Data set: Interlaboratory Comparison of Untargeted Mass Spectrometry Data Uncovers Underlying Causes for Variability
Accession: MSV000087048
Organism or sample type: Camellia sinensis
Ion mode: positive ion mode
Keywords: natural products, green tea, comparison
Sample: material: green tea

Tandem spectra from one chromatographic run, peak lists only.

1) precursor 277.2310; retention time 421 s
259.1905[141]; 201.0459[108]; 195.9282[226]; 195.1355[84]; 163.1486[131]; 161.1332[111]; 159.1183[134]; 149.1322[457]; 147.1156[218]; 136.1207[132]; 135.1170[1000]; 133.1009[222]; 123.1174[94]; 121.1014[865]; 119.0857[125]; 109.1003[138]; 107.0860[453]; 95.0849[308]; 94.0724[100]; 93.0700[614]; 81.0712[210]; 79.0539[269]

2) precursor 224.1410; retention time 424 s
182.9697[17]; 166.0565[102]; 165.0552[1000]; 147.0431[21]; 144.1384[16]; 142.9785[21]; 142.9661[15]; 141.9362[20]; 138.9718[17]; 137.9676[14]; 122.0675[14]; 121.0664[310]; 119.0482[32]; 101.9502[161]; 100.1119[37]; 99.9705[32]; 94.0746[26]; 93.0702[294]; 91.0529[21]; 79.0547[50]; 60.0809[33]; 58.0667[15]

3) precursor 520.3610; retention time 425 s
504.3354[18]; 503.3314[87]; 502.3285[268]; 337.2729[20]; 258.1091[33]; 186.0775[10]; 185.0764[57]; 184.1135[14]; 184.0740[1000]; 105.1100[40]; 104.1077[639]; 86.0970[20]

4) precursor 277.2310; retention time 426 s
207.1411[105]; 201.0460[114]; 195.9319[169]; 184.0733[122]; 163.1477[130]; 161.1363[100]; 149.1324[398]; 149.0346[132]; 147.1165[172]; 135.1180[1000]; 133.1000[201]; 123.1165[97]; 122.1053[112]; 121.1015[545]; 109.0995[123]; 107.0867[461]; 104.1070[98]; 95.0855[233]; 93.0711[475]; 83.0841[117]; 81.0724[155]; 79.0548[258]

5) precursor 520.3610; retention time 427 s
503.3325[76]; 502.3294[245]; 482.3305[12]; 481.3318[29]; 337.2770[23]; 258.1103[27]; 185.0759[57]; 184.0736[1000]; 105.1105[25]; 104.1075[580]; 86.0960[20]

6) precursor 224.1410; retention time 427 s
167.0541[20]; 166.0595[81]; 165.0559[1000]; 143.9493[14]; 143.1182[18]; 142.9796[36]; 138.9680[67]; 137.9593[23]; 122.0704[15]; 121.0653[369]; 119.0507[33]; 101.9498[231]; 100.1131[80]; 99.9684[35]; 94.0736[14]; 93.0705[438]; 83.0814[20]; 79.0547[84]; 77.0390[25]; 60.0813[45]; 60.0736[15]; 58.0644[59]

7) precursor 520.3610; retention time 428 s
506.8897[12]; 504.3356[36]; 503.3319[106]; 502.3282[254]; 483.3392[17]; 481.0706[14]; 398.1092[25]; 396.1125[12]; 381.1505[17]; 343.1351[13]; 337.2739[34]; 312.1212[13]; 258.1100[42]; 185.0809[49]; 185.0702[24]; 184.0740[1000]; 151.9728[11]; 135.1198[11]; 105.1126[46]; 104.1082[670]; 86.0974[23]; 78.0801[18]

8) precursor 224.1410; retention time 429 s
207.0288[12]; 183.0842[15]; 179.1222[12]; 166.0884[21]; 166.0579[55]; 165.0554[1000]; 143.9610[12]; 142.9783[25]; 138.9710[19]; 137.9631[17]; 121.0657[250]; 119.0487[64]; 114.9478[12]; 101.9514[117]; 100.1109[31]; 99.9675[21]; 94.0729[26]; 93.0699[326]; 91.0547[14]; 79.0547[79]; 60.0794[24]; 58.0630[36]

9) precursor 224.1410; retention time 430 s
182.9607[24]; 166.0618[111]; 165.0556[1000]; 143.1172[13]; 142.9753[20]; 141.9355[12]; 139.9681[13]; 138.9707[16]; 137.9651[20]; 122.0636[14]; 121.0652[220]; 119.0496[44]; 101.9517[167]; 100.1117[23]; 99.9694[33]; 94.0749[27]; 93.0704[276]; 91.0536[27]; 79.0548[86]; 77.0396[14]; 60.0821[36]; 58.0648[14]

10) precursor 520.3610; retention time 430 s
505.3896[38]; 505.3626[31]; 504.3407[32]; 503.3326[101]; 502.3280[407]; 396.1178[49]; 383.2122[32]; 351.2355[25]; 338.2781[54]; 337.2704[79]; 307.1821[25]; 286.8618[32]; 267.1555[28]; 195.0830[72]; 186.0748[25]; 185.0758[108]; 184.0733[1000]; 106.0460[26]; 105.1077[41]; 104.1066[663]; 93.0720[48]; 86.0968[49]

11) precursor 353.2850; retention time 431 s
335.2555[72]; 262.2245[206]; 261.2209[1000]; 243.2099[216]; 187.1478[75]; 173.1330[104]; 163.1475[89]; 161.1323[69]; 159.1160[99]; 149.1336[107]; 147.1170[63]; 145.1012[66]; 137.1320[54]; 135.1170[116]; 133.1018[47]; 131.0863[47]; 123.1173[115]; 121.1017[112]; 109.1018[113]; 107.0857[68]; 95.0857[94]; 81.0704[81]

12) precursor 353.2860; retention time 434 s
335.2590[60]; 315.1956[311]; 262.2246[221]; 261.2208[1000]; 244.2102[54]; 243.2090[198]; 233.2263[56]; 187.1478[60]; 187.1137[210]; 173.1328[98]; 163.1482[61]; 161.1333[74]; 159.1144[71]; 149.1319[113]; 147.1157[65]; 145.1012[55]; 135.1194[117]; 133.1009[61]; 123.1184[95]; 121.1012[114]; 109.1001[58]; 95.0862[138]

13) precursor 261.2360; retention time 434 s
243.2106[319]; 237.9967[223]; 187.1476[287]; 173.1284[345]; 164.1535[176]; 163.1520[293]; 159.1156[191]; 149.1320[643]; 147.1194[430]; 145.1023[319]; 140.9300[225]; 136.9317[1000]; 136.1237[225]; 135.1190[509]; 131.0857[363]; 121.1020[916]; 118.9182[249]; 107.0858[556]; 105.0701[258]; 93.0672[267]; 91.0512[189]; 81.0692[204]

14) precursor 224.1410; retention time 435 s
207.0310[18]; 182.9622[25]; 166.0567[125]; 165.0553[1000]; 142.9755[23]; 141.9391[18]; 137.9677[18]; 122.0699[18]; 121.0658[270]; 120.0556[17]; 119.0508[35]; 103.0514[17]; 101.9508[207]; 100.1137[53]; 99.9695[29]; 94.0751[32]; 93.0703[302]; 91.0560[24]; 79.0539[98]; 77.0390[21]; 60.0809[35]; 58.0661[34]

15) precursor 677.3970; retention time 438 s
662.4126[392]; 662.3756[378]; 661.3934[589]; 660.4459[469]; 609.4525[594]; 562.2744[371]; 539.2175[406]; 519.3154[378]; 509.7448[469]; 505.3533[646]; 480.2387[378]; 433.2940[413]; 388.2838[399]; 360.1095[455]; 343.1294[441]; 339.1261[392]; 335.2610[818]; 291.1861[399]; 255.0875[371]; 195.0808[364]; 184.0726[1000]; 75.0954[405]

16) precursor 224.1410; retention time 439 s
167.0599[26]; 166.0564[53]; 165.0551[1000]; 160.9899[14]; 149.0253[18]; 143.1180[18]; 142.9767[32]; 138.9737[65]; 137.9628[23]; 137.0998[14]; 122.0723[25]; 121.0643[265]; 119.0492[38]; 101.9503[201]; 100.1129[40]; 99.9682[29]; 93.0709[266]; 91.0568[19]; 81.0693[25]; 79.0534[114]; 60.0828[43]; 58.0655[36]

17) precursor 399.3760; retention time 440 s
379.1389[11]; 298.3039[16]; 297.2991[242]; 296.3445[10]; 296.2944[1000]; 284.2650[18]; 283.2642[164]

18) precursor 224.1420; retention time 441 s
183.9300[14]; 182.9624[27]; 167.0590[16]; 166.0583[72]; 165.0548[1000]; 143.1218[18]; 142.9719[20]; 137.9634[64]; 122.0678[43]; 121.0652[274]; 119.0515[44]; 102.9243[16]; 101.9501[207]; 100.1129[43]; 99.9698[20]; 94.0706[18]; 93.0699[409]; 91.0512[15]; 83.0833[14]; 79.0548[73]; 60.0805[36]; 58.0648[43]

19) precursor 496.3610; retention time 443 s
480.3346[11]; 479.3322[74]; 478.3288[257]; 313.2733[27]; 258.1104[29]; 186.0776[13]; 185.0769[73]; 184.0741[1000]; 105.1104[43]; 104.1076[626]; 86.0977[21]

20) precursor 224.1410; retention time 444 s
207.0299[15]; 182.9670[22]; 166.0588[115]; 165.0550[1000]; 158.9282[11]; 156.9764[17]; 149.0256[14]; 142.9767[23]; 141.9374[27]; 138.9689[33]; 137.9591[12]; 122.0684[23]; 121.0654[300]; 119.0496[52]; 101.9514[132]; 100.1122[28]; 94.0725[27]; 93.0694[235]; 79.0555[114]; 77.0383[12]; 60.0825[24]; 58.0633[22]

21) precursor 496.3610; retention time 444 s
480.3347[16]; 479.3325[74]; 478.3291[254]; 419.2528[15]; 313.2731[28]; 258.1120[28]; 185.0763[68]; 184.1115[12]; 184.0739[1000]; 105.1107[32]; 104.1076[632]; 86.0971[15]

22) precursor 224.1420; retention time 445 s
182.9615[33]; 180.1290[15]; 166.0581[88]; 165.0551[1000]; 143.9601[17]; 142.9763[25]; 138.9727[23]; 137.9624[17]; 133.0642[31]; 121.0663[360]; 119.0499[54]; 114.9535[16]; 109.1046[16]; 101.9500[151]; 100.1130[22]; 99.9716[34]; 93.0700[305]; 91.0544[23]; 80.0556[14]; 79.0548[117]; 60.0818[27]; 58.0665[55]

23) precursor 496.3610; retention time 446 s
480.3591[11]; 479.3324[91]; 478.3275[301]; 313.2747[38]; 258.1104[42]; 186.0693[11]; 185.0765[73]; 184.0742[1000]; 105.1123[45]; 104.1077[705]; 86.0962[25]

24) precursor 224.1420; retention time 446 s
199.0924[17]; 182.9617[27]; 166.0597[121]; 165.0546[1000]; 150.9846[16]; 142.9788[44]; 138.9758[18]; 122.0736[29]; 121.0647[361]; 120.0514[20]; 119.0487[51]; 101.9506[218]; 100.1134[40]; 99.9700[27]; 95.0824[21]; 94.0732[22]; 93.0712[339]; 91.0518[22]; 79.0559[39]; 60.0804[16]; 58.0677[28]; 58.0615[40]

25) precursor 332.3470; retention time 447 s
241.2719[230]; 240.2690[1000]; 91.0551[505]

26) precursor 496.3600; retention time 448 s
481.2734[22]; 479.3774[17]; 479.3290[62]; 478.3289[277]; 457.2984[22]; 414.1300[24]; 357.1414[16]; 335.2340[20]; 317.0144[14]; 313.2719[66]; 307.2683[15]; 283.2542[14]; 258.1092[47]; 240.0882[14]; 229.1920[19]; 185.0749[101]; 184.0736[1000]; 169.1065[17]; 105.1112[33]; 104.1085[560]; 86.1018[15]; 86.0926[22]

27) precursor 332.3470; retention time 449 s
241.2716[189]; 240.2687[1000]; 91.0549[519]; 58.0636[57]

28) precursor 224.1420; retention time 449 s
187.0062[17]; 183.0933[15]; 182.9642[25]; 167.0608[17]; 166.0597[103]; 165.0556[1000]; 143.9606[17]; 142.9754[41]; 138.9717[28]; 122.0710[18]; 121.0643[334]; 119.0503[16]; 101.9504[195]; 100.1123[29]; 99.9703[47]; 98.9604[24]; 93.0705[302]; 91.0545[42]; 79.0555[74]; 77.0382[23]; 60.0804[43]; 58.0656[58]

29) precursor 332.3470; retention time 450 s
291.1468[47]; 291.1281[65]; 241.2750[256]; 240.2687[1000]; 91.0546[413]

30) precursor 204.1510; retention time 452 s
190.0849[87]; 189.1169[150]; 189.1071[110]; 166.0001[111]; 165.9862[108]; 161.9818[67]; 159.1170[77]; 152.0213[83]; 149.0950[83]; 149.0735[110]; 149.0571[142]; 137.1390[79]; 135.1139[66]; 128.8450[94]; 125.9866[247]; 124.9654[1000]; 115.9648[471]; 103.0374[83]; 98.9639[251]; 97.9537[80]; 85.0659[64]; 84.9602[812]

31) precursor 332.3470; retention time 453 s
287.1157[61]; 241.2722[124]; 240.2691[1000]; 91.0537[333]

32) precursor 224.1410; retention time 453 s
182.9603[55]; 179.1287[16]; 166.0597[84]; 165.0553[1000]; 149.0297[18]; 142.9756[20]; 139.9742[14]; 137.9651[15]; 122.0715[49]; 121.0652[276]; 119.0514[24]; 101.9497[240]; 100.1135[39]; 99.9711[43]; 95.0854[15]; 94.0738[31]; 93.0702[311]; 91.0571[28]; 81.0705[16]; 79.0559[104]; 60.0799[23]; 58.0647[22]

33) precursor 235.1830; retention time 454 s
195.9320[39]; 195.0896[178]; 180.1098[78]; 179.1064[1000]; 138.0678[31]; 123.0457[82]; 57.0698[81]

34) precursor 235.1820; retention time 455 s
197.9291[36]; 196.0899[37]; 195.9302[96]; 195.0950[130]; 195.0844[356]; 193.9315[26]; 180.1207[30]; 180.1079[107]; 179.1073[1000]; 154.9059[39]; 139.1124[42]; 138.0648[166]; 127.0353[52]; 123.0453[48]; 119.0511[42]; 113.0276[34]; 95.0857[29]; 81.0739[29]; 81.0668[40]; 71.0504[27]; 58.0240[38]; 57.0695[78]

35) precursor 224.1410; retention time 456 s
182.9618[16]; 166.0596[64]; 165.0555[1000]; 143.9601[19]; 143.1193[17]; 142.9762[20]; 138.9711[21]; 137.9632[38]; 122.0696[29]; 121.0645[268]; 119.0485[53]; 101.9513[119]; 100.1110[25]; 99.9702[34]; 98.9612[27]; 94.0744[16]; 93.0701[347]; 91.0567[40]; 81.0695[13]; 79.0549[73]; 60.0812[22]; 58.0641[36]

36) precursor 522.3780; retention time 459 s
506.3520[19]; 505.3471[84]; 504.3453[268]; 339.2920[34]; 258.1127[38]; 185.0777[66]; 184.0736[1000]; 105.1106[32]; 104.1075[618]; 86.0968[23]

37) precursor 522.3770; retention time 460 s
506.3521[10]; 505.3480[76]; 504.3447[294]; 445.2686[11]; 339.2888[30]; 258.1090[38]; 186.0768[12]; 185.0766[63]; 184.1141[10]; 184.0739[1000]; 105.1116[37]; 104.1073[600]; 86.0965[23]

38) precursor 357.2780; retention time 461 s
320.2388[190]; 318.2171[166]; 317.2102[1000]; 109.1029[92]

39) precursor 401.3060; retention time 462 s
374.2950[116]; 366.4114[201]; 359.1465[134]; 328.0095[194]; 301.1811[157]; 297.2954[371]; 284.2617[228]; 283.2631[1000]; 247.0672[135]; 240.0887[116]; 239.2391[451]; 177.0828[126]; 99.0520[202]; 97.0260[137]; 95.0880[188]

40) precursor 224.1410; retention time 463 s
182.9582[17]; 167.0601[17]; 166.0623[62]; 166.0525[17]; 165.0552[1000]; 143.9603[21]; 143.1207[20]; 141.9356[24]; 137.9660[27]; 122.0692[48]; 121.0657[332]; 119.0484[75]; 101.9494[95]; 100.1118[60]; 99.9707[34]; 97.1026[21]; 95.0853[27]; 94.0731[34]; 93.0704[272]; 79.0545[53]; 60.0803[39]; 58.0640[44]

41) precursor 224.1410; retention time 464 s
190.0470[15]; 187.0589[15]; 182.9607[27]; 178.1277[22]; 167.0573[24]; 166.0565[68]; 165.0550[1000]; 143.1137[24]; 137.9684[24]; 122.0680[40]; 121.0662[361]; 119.0497[72]; 101.9502[132]; 100.1142[42]; 99.9713[24]; 98.9616[16]; 94.0665[21]; 93.0704[338]; 91.0542[28]; 79.0547[66]; 67.0547[15]; 60.0803[63]

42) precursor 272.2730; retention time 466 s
256.2413[178]; 255.2348[1000]; 254.2440[425]; 235.1690[141]; 213.0492[112]; 212.2123[110]; 211.2050[125]; 193.9678[114]; 159.1130[127]; 137.1349[135]; 133.1006[243]; 123.1173[194]; 119.0846[198]; 109.1005[225]; 106.0844[100]; 97.0976[175]; 95.0867[118]; 85.1039[165]; 81.0883[129]; 71.0874[246]; 62.0590[735]; 57.0691[125]

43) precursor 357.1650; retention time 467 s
319.2428[122]; 317.2815[138]; 317.2062[1000]; 299.2940[113]; 296.3002[98]; 270.1870[82]; 268.2274[93]; 253.0634[87]; 240.0937[79]; 233.1167[172]; 219.1157[114]; 203.1432[92]; 185.0777[150]; 163.1481[85]; 163.0740[127]; 161.1322[121]; 119.0874[98]; 115.0389[92]; 111.1167[96]; 106.0511[405]; 95.0848[138]; 83.0821[134]

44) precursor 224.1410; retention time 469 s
182.9607[39]; 167.0611[32]; 166.0598[100]; 165.0556[1000]; 147.0457[37]; 141.9380[27]; 138.9780[25]; 122.0691[19]; 121.0653[373]; 119.0525[54]; 106.0343[23]; 105.0340[239]; 101.9600[45]; 101.9495[73]; 100.1153[19]; 98.1043[22]; 94.0727[21]; 93.0703[304]; 91.0551[49]; 79.0554[107]; 60.0808[26]; 58.0653[45]

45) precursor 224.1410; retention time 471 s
207.1727[16]; 207.0379[22]; 185.0925[20]; 166.0564[99]; 165.0546[1000]; 143.1180[20]; 141.9332[20]; 138.9731[18]; 122.0658[47]; 121.0657[268]; 119.0491[81]; 105.0325[19]; 101.9498[129]; 100.1132[96]; 94.0729[37]; 93.0701[424]; 92.0608[16]; 91.0551[32]; 79.0546[76]; 77.0413[16]; 60.0820[17]; 58.0641[37]

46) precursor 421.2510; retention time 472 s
322.1470[150]; 321.1439[1000]; 221.0553[145]; 203.0450[140]; 146.9820[307]

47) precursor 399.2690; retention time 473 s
359.1495[26]; 358.1475[51]; 357.1477[96]; 311.2962[13]; 300.1646[73]; 299.1615[550]; 296.2956[41]; 283.2596[48]; 243.0987[50]; 225.0861[19]; 201.0759[14]; 200.0752[73]; 199.0740[1000]; 143.0119[92]; 125.0013[29]; 102.0984[14]; 101.0961[243]; 98.9844[49]; 84.0866[11]; 83.0861[125]; 57.0691[36]; 55.0530[25]

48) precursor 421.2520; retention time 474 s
341.1750[57]; 323.1501[36]; 322.1481[172]; 321.1433[1000]; 221.0558[111]; 219.1750[29]; 204.0487[30]; 203.0413[108]; 146.9833[311]

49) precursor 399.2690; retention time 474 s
359.1618[63]; 359.1354[59]; 358.1461[281]; 357.1494[426]; 300.1660[82]; 299.1621[585]; 297.3053[42]; 296.2993[146]; 283.2611[133]; 281.1055[44]; 265.0678[35]; 243.0999[83]; 200.0762[57]; 199.0735[1000]; 143.0080[46]; 111.0453[36]; 101.0969[200]; 98.9842[51]; 89.0566[31]; 83.0861[165]; 57.0697[62]; 55.0543[36]

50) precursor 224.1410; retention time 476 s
183.9635[21]; 182.9613[21]; 166.0602[122]; 165.0555[1000]; 165.0244[14]; 142.9722[21]; 141.9365[20]; 137.9725[15]; 122.0675[25]; 121.0648[371]; 119.0510[66]; 101.9498[110]; 100.1112[41]; 99.9680[38]; 94.0750[25]; 93.0703[312]; 91.0518[33]; 83.0836[17]; 79.0557[90]; 77.0409[17]; 60.0783[35]; 58.0652[53]

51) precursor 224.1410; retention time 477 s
209.1541[20]; 208.1709[25]; 182.9589[32]; 166.0581[105]; 165.0553[1000]; 143.1203[32]; 141.9362[35]; 138.9617[20]; 137.9686[38]; 129.0665[18]; 121.0650[310]; 119.0488[49]; 101.9491[125]; 100.1126[35]; 99.9720[38]; 94.0736[64]; 93.0706[341]; 91.0547[49]; 79.0538[101]; 77.0340[24]; 60.0811[41]; 58.0647[36]

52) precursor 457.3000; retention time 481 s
440.2695[50]; 439.2850[56]; 439.2643[116]; 340.1831[64]; 339.1798[178]; 329.2299[131]; 321.1701[48]; 311.2228[53]; 230.1477[86]; 229.1446[691]; 212.1371[115]; 211.1328[1000]; 193.1264[84]; 147.1182[51]; 147.0652[115]; 141.0921[136]; 139.0409[106]; 129.0552[765]; 111.0438[298]; 101.0588[109]; 83.0864[302]; 71.0475[53]

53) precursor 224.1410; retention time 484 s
207.0292[35]; 182.9619[34]; 171.1034[28]; 166.0598[107]; 165.0555[1000]; 143.1181[22]; 141.9355[21]; 125.0996[25]; 122.0690[34]; 121.0652[269]; 120.0510[25]; 119.0483[26]; 109.1035[24]; 101.9501[142]; 100.1112[42]; 97.1016[41]; 95.0841[25]; 93.0699[369]; 91.0555[29]; 79.0535[89]; 60.0814[20]; 58.0656[28]

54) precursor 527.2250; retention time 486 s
511.3299[443]; 509.3632[300]; 499.3490[323]; 498.3156[316]; 497.3240[879]; 495.3093[640]; 477.3037[282]; 435.3185[335]; 435.1827[348]; 429.2696[318]; 427.2750[331]; 413.2646[1000]; 411.2439[354]; 397.2787[455]; 395.2566[364]; 365.1494[750]; 365.1327[295]; 354.3297[270]; 343.1913[263]; 329.1989[483]; 275.1710[248]; 128.0772[294]

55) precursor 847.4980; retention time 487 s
184.0721[1000]

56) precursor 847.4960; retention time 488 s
184.0735[1000]

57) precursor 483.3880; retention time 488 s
447.2451[135]; 441.2978[132]; 313.2733[153]; 312.2581[223]; 311.2574[804]; 239.2363[191]; 228.1312[55]; 227.1275[398]; 172.1104[67]; 172.0985[59]; 171.1020[1000]; 155.0078[180]; 125.0958[482]; 123.1171[61]; 109.1056[95]; 109.0971[61]; 97.1030[251]; 95.0878[96]; 85.1009[73]; 83.0856[109]; 81.0701[70]; 57.0711[67]

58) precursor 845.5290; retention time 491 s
830.5231[54]; 829.5205[91]; 828.5443[243]; 827.4797[59]; 812.5511[68]; 810.5309[59]; 729.4548[55]; 723.5455[58]; 185.0784[63]; 184.0740[1000]

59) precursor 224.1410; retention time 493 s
197.0996[16]; 182.9605[15]; 166.0589[114]; 165.0816[21]; 165.0554[1000]; 143.1136[28]; 142.9747[19]; 141.9355[27]; 137.9640[21]; 122.0687[41]; 121.0647[381]; 119.0494[65]; 101.9660[32]; 101.9506[117]; 100.1123[60]; 93.0702[384]; 91.0545[29]; 85.0638[16]; 80.0586[16]; 79.0547[44]; 60.0814[22]; 58.0650[66]

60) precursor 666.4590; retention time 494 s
185.0768[58]; 184.1143[10]; 184.0742[1000]

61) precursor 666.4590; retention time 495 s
185.0766[57]; 184.1119[13]; 184.0742[1000]

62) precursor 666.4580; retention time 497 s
186.0799[25]; 185.0759[62]; 184.0740[1000]; 133.0889[17]

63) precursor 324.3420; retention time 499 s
311.3126[195]; 310.2699[184]; 309.2143[321]; 285.2168[188]; 285.1144[228]; 285.0944[753]; 284.2972[1000]; 282.3296[865]; 243.2056[203]; 229.1020[375]; 222.0764[264]; 215.8900[234]; 200.1699[303]; 182.1565[907]; 181.1360[188]; 163.0746[279]; 157.0755[218]; 125.1328[425]; 123.1146[296]; 109.0995[410]; 72.0412[571]; 71.0846[210]
